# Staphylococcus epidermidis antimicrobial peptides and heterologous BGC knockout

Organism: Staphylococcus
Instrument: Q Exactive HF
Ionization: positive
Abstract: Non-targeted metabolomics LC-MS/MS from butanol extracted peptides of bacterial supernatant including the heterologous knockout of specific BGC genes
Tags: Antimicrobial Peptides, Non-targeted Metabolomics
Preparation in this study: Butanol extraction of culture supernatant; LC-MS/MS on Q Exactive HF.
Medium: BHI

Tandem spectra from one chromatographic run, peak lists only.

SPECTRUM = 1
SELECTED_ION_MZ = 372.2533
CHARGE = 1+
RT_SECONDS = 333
m/z (Th),Int.
72.081,12
87.081,24
103.055,13
105.070,9
131.049,20
180.139,13
192.175,10
286.144,14
340.227,28
372.251,100

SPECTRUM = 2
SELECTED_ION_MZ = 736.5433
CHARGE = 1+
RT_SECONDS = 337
m/z (Th),Int.
57.071,14
74.097,100
383.141,5
439.203,7
495.266,12
551.329,6

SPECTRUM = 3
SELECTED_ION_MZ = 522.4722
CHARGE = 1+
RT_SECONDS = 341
m/z (Th),Int.
57.070,14
74.097,100

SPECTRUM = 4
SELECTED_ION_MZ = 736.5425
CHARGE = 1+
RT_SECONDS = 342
m/z (Th),Int.
57.071,14
74.097,100
383.141,5
439.203,7
495.266,10
551.329,5

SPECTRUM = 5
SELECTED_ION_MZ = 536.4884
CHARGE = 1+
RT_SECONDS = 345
m/z (Th),Int.
57.071,10
71.086,5
74.097,100
219.188,13
284.295,7

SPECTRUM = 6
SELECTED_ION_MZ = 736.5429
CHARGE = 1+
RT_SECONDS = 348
m/z (Th),Int.
57.071,12
74.097,100
383.141,4
439.203,6
495.266,11
551.328,7
607.389,4

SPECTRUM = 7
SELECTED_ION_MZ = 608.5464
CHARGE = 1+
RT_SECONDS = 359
m/z (Th),Int.
57.071,15
74.097,100
86.095,5
303.334,17
350.015,5
498.652,6

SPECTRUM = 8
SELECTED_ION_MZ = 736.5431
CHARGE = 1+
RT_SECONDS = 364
m/z (Th),Int.
57.071,15
74.097,100
439.203,5
495.266,12
551.327,7
607.389,5
663.459,4

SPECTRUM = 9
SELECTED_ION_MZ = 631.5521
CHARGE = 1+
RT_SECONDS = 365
m/z (Th),Int.
57.071,9
74.097,58
208.144,5
209.128,13
217.033,5
217.060,4
218.129,5
292.201,33
540.451,6
558.463,100

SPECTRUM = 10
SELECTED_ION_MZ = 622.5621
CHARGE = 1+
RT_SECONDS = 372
m/z (Th),Int.
57.071,13
71.086,5
74.097,100
219.057,15
303.322,5
464.245,5

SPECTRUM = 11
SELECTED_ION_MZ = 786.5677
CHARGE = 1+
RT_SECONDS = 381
m/z (Th),Int.
57.071,17
59.050,5
74.097,100
76.071,5
216.903,5
303.316,16
324.115,5

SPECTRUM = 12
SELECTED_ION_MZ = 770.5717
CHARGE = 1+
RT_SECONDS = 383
m/z (Th),Int.
57.071,15
59.050,22
74.097,100
133.065,11
184.010,5
214.986,6
223.792,5
229.002,11
303.329,10
475.278,6

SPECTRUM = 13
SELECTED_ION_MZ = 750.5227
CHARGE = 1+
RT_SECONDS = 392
m/z (Th),Int.
57.071,17
74.097,100
216.962,13
216.988,17
280.060,4
283.262,12
303.334,9
437.954,5
693.349,8
709.381,40

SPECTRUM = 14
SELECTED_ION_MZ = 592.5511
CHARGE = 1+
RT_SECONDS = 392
m/z (Th),Int.
57.071,11
74.097,100
137.086,7
225.157,6
274.240,7

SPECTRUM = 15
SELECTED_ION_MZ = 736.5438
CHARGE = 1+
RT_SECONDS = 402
m/z (Th),Int.
57.071,13
74.097,100
383.141,5
439.203,7
495.267,12
551.330,7

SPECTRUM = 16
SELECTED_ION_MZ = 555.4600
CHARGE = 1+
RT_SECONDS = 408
m/z (Th),Int.
219.021,13
219.046,10
303.317,5
439.923,5
555.461,100

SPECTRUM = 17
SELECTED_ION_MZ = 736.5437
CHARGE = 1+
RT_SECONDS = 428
m/z (Th),Int.
57.071,13
74.097,100
303.330,5
383.141,5
439.202,8
495.267,12
551.329,5

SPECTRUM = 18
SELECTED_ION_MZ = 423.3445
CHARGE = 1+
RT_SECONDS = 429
m/z (Th),Int.
117.111,5
218.054,9
218.081,15
303.310,6
423.345,100

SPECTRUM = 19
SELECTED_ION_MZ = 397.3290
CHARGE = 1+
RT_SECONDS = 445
m/z (Th),Int.
57.070,7
145.111,5
155.011,5
219.022,16
228.935,5
321.296,4
397.329,100

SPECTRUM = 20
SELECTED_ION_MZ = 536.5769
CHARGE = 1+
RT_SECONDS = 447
m/z (Th),Int.
57.071,6
74.097,21
217.177,39
284.296,16
303.331,9
348.331,6
536.576,100

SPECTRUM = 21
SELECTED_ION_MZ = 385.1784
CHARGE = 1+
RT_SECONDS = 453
m/z (Th),Int.
73.029,7
174.076,14
303.325,8
317.133,6
344.134,4
379.939,4
385.178,100

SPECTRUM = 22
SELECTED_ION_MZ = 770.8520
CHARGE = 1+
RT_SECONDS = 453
m/z (Th),Int.
90.977,71
158.964,64
226.951,100
362.926,7

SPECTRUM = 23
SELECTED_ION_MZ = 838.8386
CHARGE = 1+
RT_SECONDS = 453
m/z (Th),Int.
90.977,53
158.964,54
226.951,100
294.939,6
362.926,15
430.912,4

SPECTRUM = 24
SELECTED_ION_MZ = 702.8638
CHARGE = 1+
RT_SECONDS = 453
m/z (Th),Int.
90.977,75
158.964,61
226.951,100
362.927,5

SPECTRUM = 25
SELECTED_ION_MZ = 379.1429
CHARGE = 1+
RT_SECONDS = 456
m/z (Th),Int.
72.938,12
156.970,42
202.975,25
213.032,11
241.027,47
259.038,32
297.089,100
315.100,15
338.116,99
356.128,27
